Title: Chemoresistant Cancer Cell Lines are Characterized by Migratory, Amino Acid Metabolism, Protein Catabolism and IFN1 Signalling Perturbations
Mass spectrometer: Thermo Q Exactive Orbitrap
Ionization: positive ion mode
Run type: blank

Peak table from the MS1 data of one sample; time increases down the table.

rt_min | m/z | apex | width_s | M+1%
27.77 | 340.203 | 7.4e5 | 9 | -
27.77 | 85.189 | 3.8e5 | 6 | -
27.77 | 227.083 | 3.7e5 | 5 | -
27.79 | 340.225 | 1.1e6 | 6 | -
27.79 | 106.086 | 8.5e5 | 41 | -
27.79 | 331.755 | 7.1e5 | 16 | -
27.79 | 497.338 | 6.6e5 | 14 | -
27.79 | 595.640 | 4.1e5 | 7 | -
27.80 | 339.264 | 8.2e5 | 16 | -
27.80 | 500.713 | 6.9e5 | 36 | -
27.80 | 374.237 | 6.6e5 | 10 | -
27.80 | 217.107 | 4.0e5 | 7 | -
27.80 | 168.123 | 3.5e5 | 17 | -
27.82 | 212.165 | 4.8e5 | 6 | -
27.82 | 336.181 | 3.3e5 | 16 | -
27.82 | 129.102 | 2.4e5 | 9 | -
27.83 | 324.866 | 4.3e5 | 6 | -
27.83 | 317.187 | 3.2e5 | 9 | -
27.85 | 257.151 | 1.0e6 | 28 | -
27.85 | 223.096 | 3.3e5 | 11 | -
27.86 | 123.055 | 5.8e5 | 21 | -
27.86 | 88.076 | 3.5e5 | 8 | -
27.88 | 150.112 | 6.4e5 | 24 | -
27.88 | 132.102 | 4.6e5 | 17 | -
27.88 | 239.139 | 2.7e5 | 9 | -
27.94 | 214.100 | 3.8e5 | 9 | -
27.95 | 146.968 | 9.4e5 | 6 | -
27.95 | 387.249 | 6.9e5 | 22 | -
27.95 | 121.958 | 2.8e5 | 10 | -
27.97 | 222.112 | 4.3e5 | 15 | -
27.99 | 158.097 | 5.1e5 | 17 | -
27.99 | 394.899 | 4.2e5 | 11 | -
27.99 | 136.076 | 3.7e5 | 10 | -
28.00 | 90.091 | 3.8e5 | 16 | -
28.02 | 194.085 | 5.0e5 | 15 | -
28.02 | 242.792 | 3.6e5 | 6 | -
28.03 | 145.026 | 9.3e5 | 11 | -
28.03 | 506.708 | 7.2e5 | 27 | -
28.06 | 416.779 | 6.1e5 | 21 | -
28.12 | 139.050 | 6.7e5 | 11 | -
28.12 | 212.085 | 5.4e5 | 13 | -
28.12 | 136.062 | 5.1e5 | 19 | -
28.14 | 186.009 | 5.6e5 | 17 | -
28.15 | 146.963 | 1.3e6 | 5 | -
28.15 | 356.279 | 6.8e5 | 34 | -
28.17 | 256.059 | 4.8e5 | 23 | -
28.20 | 391.284 | 7.1e5 | 30 | -
28.21 | 164.982 | 7.8e5 | 10 | -
28.21 | 162.985 | 5.3e5 | 27 | -
28.24 | 227.187 | 6.3e5 | 9 | -
28.24 | 106.957 | 4.9e5 | 13 | -
28.26 | 146.956 | 1.0e6 | 9 | -
28.26 | 414.781 | 8.3e5 | 38 | -
28.26 | 372.751 | 5.9e5 | 22 | -
28.28 | 303.968 | 9.7e5 | 24 | -
28.28 | 335.809 | 7.7e5 | 20 | -
28.31 | 702.496 | 9.9e5 | 29 | -
28.34 | 412.783 | 5.9e5 | 8 | -
28.37 | 499.405 | 9.3e5 | 45 | -
28.37 | 130.966 | 6.5e5 | 13 | -
28.37 | 148.987 | 4.8e5 | 7 | -
28.38 | 331.813 | 6.5e5 | 11 | -
28.41 | 95.060 | 7.0e5 | 45 | -
28.44 | 305.966 | 7.7e5 | 37 | -
28.44 | 120.982 | 6.2e5 | 21 | -
28.47 | 145.015 | 7.8e5 | 8 | -
28.49 | 400.244 | 8.1e5 | 7 | -
28.53 | 326.828 | 4.6e5 | 26 | -
28.58 | 317.844 | 9.2e5 | 18 | -
28.58 | 697.540 | 9.0e5 | 10 | -
28.63 | 333.126 | 9.0e5 | 15 | -
28.64 | 322.867 | 1.0e6 | 36 | -
28.67 | 233.939 | 1.3e6 | 7 | -
28.72 | 133.960 | 1.3e6 | 66 | -
28.76 | 106.957 | 1.2e6 | 57 | -
28.78 | 359.835 | 1.2e6 | 58 | -
28.81 | 317.843 | 1.3e6 | 8 | -
28.93 | 681.516 | 1.2e6 | 40 | -
28.95 | 335.809 | 8.8e5 | 29 | -
28.95 | 92.058 | 7.9e5 | 34 | -
28.96 | 146.085 | 9.6e5 | 9 | -
28.98 | 129.958 | 1.3e6 | 50 | -
28.99 | 404.778 | 1.3e6 | 33 | -
29.01 | 147.884 | 9.9e5 | 8 | -
29.01 | 194.894 | 7.9e5 | 8 | -
29.04 | 322.867 | 1.2e6 | 16 | -
29.04 | 317.844 | 1.2e6 | 12 | -
29.07 | 105.958 | 1.1e6 | 17 | -
29.11 | 324.865 | 1.1e6 | 6 | -
29.14 | 144.101 | 1.3e6 | 16 | -
29.14 | 151.032 | 1.2e6 | 13 | -
29.14 | 214.091 | 9.6e5 | 7 | -
29.16 | 702.496 | 1.0e6 | 16 | -
29.22 | 357.837 | 1.0e6 | 5 | -
29.24 | 151.861 | 1.3e6 | 100 | -
29.24 | 130.966 | 8.1e5 | 8 | -
29.31 | 148.987 | 9.3e5 | 19 | -
29.36 | 145.016 | 7.7e5 | 5 | -
29.45 | 144.103 | 1.2e6 | 13 | -
29.45 | 145.870 | 1.1e6 | 26 | -
29.45 | 317.844 | 1.0e6 | 18 | -
29.45 | 453.846 | 9.1e5 | 5 | -
29.51 | 288.254 | 8.5e5 | 6 | -
29.51 | 221.034 | 5.9e5 | 7 | -
29.53 | 92.058 | 7.6e5 | 48 | -
29.60 | 240.794 | 6.8e5 | 8 | -
29.62 | 404.778 | 7.5e5 | 11 | -
29.65 | 233.939 | 1.3e6 | 6 | -
29.66 | 422.744 | 8.8e5 | 65 | -
29.66 | 515.266 | 8.4e5 | 10 | -
29.69 | 153.859 | 1.1e6 | 66 | -
29.71 | 412.783 | 9.2e5 | 25 | -
29.71 | 340.238 | 7.5e5 | 8 | -
29.72 | 129.958 | 7.3e5 | 33 | -
29.74 | 356.280 | 6.6e5 | 9 | -
29.75 | 724.569 | 7.6e5 | 13 | -
29.77 | 105.957 | 7.5e5 | 5 | -
29.77 | 400.244 | 6.7e5 | 13 | -
29.78 | 453.317 | 3.8e5 | 8 | -
29.81 | 105.949 | 7.9e5 | 5 | -
29.81 | 387.248 | 6.4e5 | 10 | -
29.83 | 235.938 | 1.2e6 | 11 | -
29.85 | 187.999 | 7.4e5 | 16 | -
29.85 | 228.911 | 7.2e5 | 7 | -
29.85 | 195.123 | 5.6e5 | 11 | -
29.86 | 268.904 | 9.4e5 | 11 | -
29.91 | 515.266 | 1.1e6 | 12 | -
29.94 | 424.742 | 1.1e6 | 36 | -
29.94 | 499.405 | 9.2e5 | 18 | -
29.95 | 145.012 | 1.1e6 | 26 | -
29.95 | 341.764 | 9.2e5 | 5 | -
29.95 | 604.198 | 7.6e5 | 16 | -
29.97 | 240.794 | 7.4e5 | 10 | -
30.00 | 233.924 | 1.3e6 | 21 | -
30.00 | 356.279 | 5.8e5 | 8 | -
30.01 | 145.869 | 1.1e6 | 6 | -
30.03 | 331.127 | 8.3e5 | 41 | -
30.04 | 331.813 | 1.3e6 | 82 | -
30.09 | 229.181 | 4.7e5 | 8 | -
30.10 | 387.249 | 7.3e5 | 25 | -
30.13 | 515.266 | 9.1e5 | 44 | -
30.13 | 404.777 | 6.2e5 | 7 | -
30.16 | 187.999 | 8.1e5 | 15 | -
30.18 | 214.091 | 9.2e5 | 41 | -
30.18 | 195.123 | 7.3e5 | 12 | -
30.21 | 235.873 | 7.7e5 | 5 | -
30.21 | 168.068 | 7.6e5 | 10 | -
30.21 | 233.876 | 7.1e5 | 5 | -
30.22 | 472.376 | 8.2e5 | 23 | -
30.26 | 145.869 | 8.8e5 | 26 | -
30.27 | 105.957 | 6.6e5 | 5 | -
30.27 | 329.845 | 4.5e5 | 5 | -
30.30 | 356.280 | 7.9e5 | 15 | -
30.33 | 291.095 | 1.0e6 | 7 | -
30.35 | 278.930 | 6.7e5 | 8 | -
30.36 | 147.004 | 1.3e6 | 5 | -
30.38 | 499.406 | 6.4e5 | 7 | -
30.39 | 133.960 | 6.9e5 | 16 | -
30.41 | 233.924 | 9.2e5 | 8 | -
30.42 | 341.764 | 8.1e5 | 18 | -
30.42 | 145.872 | 5.8e5 | 10 | -
30.47 | 724.569 | 7.8e5 | 16 | -
30.48 | 391.283 | 8.1e5 | 7 | -
30.50 | 145.015 | 6.3e5 | 5 | -
30.51 | 244.791 | 4.2e5 | 7 | -
30.53 | 147.026 | 1.1e6 | 26 | -
30.53 | 387.249 | 8.8e5 | 13 | -
30.53 | 256.059 | 7.9e5 | 7 | -
30.54 | 168.946 | 4.5e5 | 8 | -
30.59 | 505.712 | 6.7e5 | 18 | -
30.63 | 195.123 | 9.9e5 | 11 | -
30.65 | 257.150 | 8.7e5 | 64 | -
30.65 | 424.742 | 8.6e5 | 27 | -
30.65 | 313.847 | 7.4e5 | 6 | -
30.65 | 194.117 | 4.6e5 | 7 | -
30.65 | 106.957 | 4.4e5 | 6 | -
30.66 | 233.876 | 6.4e5 | 6 | -
30.70 | 324.806 | 5.7e5 | 8 | -
30.71 | 356.279 | 7.8e5 | 11 | -
30.73 | 233.934 | 8.0e5 | 11 | -
30.73 | 123.055 | 5.1e5 | 11 | -
30.74 | 472.376 | 8.9e5 | 15 | -
30.74 | 144.103 | 8.8e5 | 47 | -
30.74 | 145.868 | 8.0e5 | 11 | -
30.74 | 329.845 | 7.0e5 | 14 | -
30.76 | 149.023 | 6.6e5 | 19 | -
30.76 | 121.962 | 4.3e5 | 5 | -
30.77 | 351.752 | 7.1e5 | 21 | -
30.77 | 340.281 | 6.8e5 | 8 | -
30.77 | 129.958 | 4.7e5 | 17 | -
30.79 | 724.570 | 7.8e5 | 15 | -
30.79 | 508.706 | 7.0e5 | 5 | -
30.80 | 235.952 | 6.3e5 | 4 | -
30.82 | 146.957 | 1.2e6 | 7 | -
30.83 | 235.938 | 1.1e6 | 27 | -
30.83 | 233.924 | 9.7e5 | 4 | -
30.83 | 151.097 | 4.8e5 | 7 | -
30.83 | 194.894 | 4.5e5 | 14 | -
30.85 | 419.773 | 8.0e5 | 37 | -
30.86 | 92.058 | 5.5e5 | 47 | -
30.88 | 391.284 | 8.3e5 | 16 | -
30.88 | 515.266 | 6.6e5 | 4 | -
30.88 | 168.946 | 6.4e5 | 10 | -
30.89 | 133.960 | 4.9e5 | 5 | -
30.91 | 146.962 | 1.3e6 | 20 | -
30.91 | 146.935 | 1.1e6 | 50 | -
30.91 | 214.091 | 8.2e5 | 44 | -
30.94 | 276.728 | 7.3e5 | 15 | -
30.97 | 106.957 | 6.1e5 | 13 | -
30.98 | 503.714 | 8.0e5 | 16 | -
31.00 | 105.957 | 6.2e5 | 12 | -
31.00 | 250.118 | 3.4e5 | 9 | -
31.05 | 326.823 | 6.0e5 | 5 | -
31.06 | 391.284 | 7.5e5 | 12 | -
31.06 | 123.055 | 6.5e5 | 22 | -
31.06 | 149.023 | 5.6e5 | 6 | -
31.08 | 387.249 | 8.2e5 | 19 | -
31.09 | 291.095 | 8.0e5 | 15 | -
31.09 | 329.845 | 6.8e5 | 13 | -
31.11 | 235.952 | 5.8e5 | 9 | -
31.12 | 100.112 | 4.9e5 | 5 | -
31.14 | 168.069 | 6.9e5 | 6 | -
31.14 | 133.960 | 6.5e5 | 24 | -
31.14 | 250.051 | 5.4e5 | 7 | -
31.15 | 340.782 | 7.2e5 | 9 | -
31.15 | 145.869 | 6.7e5 | 15 | -
31.20 | 418.777 | 5.3e5 | 17 | -
31.23 | 147.005 | 8.0e5 | 9 | -
31.24 | 424.742 | 6.4e5 | 13 | -
31.24 | 229.181 | 5.3e5 | 9 | -
31.27 | 589.645 | 4.6e5 | 10 | -
31.33 | 129.958 | 5.3e5 | 40 | -
31.39 | 724.570 | 9.4e5 | 36 | -
31.41 | 291.095 | 4.7e5 | 6 | -
31.47 | 146.957 | 6.8e5 | 10 | -
31.47 | 326.823 | 6.3e5 | 21 | -
31.48 | 472.377 | 8.5e5 | 38 | -
31.50 | 351.752 | 7.4e5 | 8 | -
31.53 | 92.058 | 4.6e5 | 7 | -
31.56 | 146.964 | 1.0e6 | 8 | -
31.56 | 105.957 | 5.1e5 | 10 | -
31.56 | 599.402 | 5.0e5 | 11 | -
31.56 | 144.918 | 4.7e5 | 6 | -
31.61 | 146.974 | 9.0e5 | 5 | -
31.61 | 279.159 | 3.7e5 | 12 | -
31.64 | 146.956 | 1.1e6 | 12 | -
31.65 | 233.955 | 6.5e5 | 15 | -
31.65 | 233.868 | 5.1e5 | 9 | -
31.67 | 235.954 | 4.6e5 | 6 | -
31.70 | 233.934 | 9.0e5 | 12 | -
31.70 | 233.877 | 5.7e5 | 9 | -
31.73 | 329.845 | 5.9e5 | 10 | -
31.74 | 725.572 | 4.7e5 | 6 | -
31.74 | 114.091 | 4.0e5 | 5 | -
31.77 | 505.712 | 7.9e5 | 55 | -
31.80 | 508.707 | 7.0e5 | 11 | -
31.80 | 315.845 | 4.3e5 | 7 | -
31.82 | 149.023 | 6.3e5 | 12 | -
31.83 | 232.191 | 4.2e5 | 7 | -
31.85 | 224.128 | 5.1e5 | 5 | -
31.94 | 422.744 | 6.0e5 | 36 | -
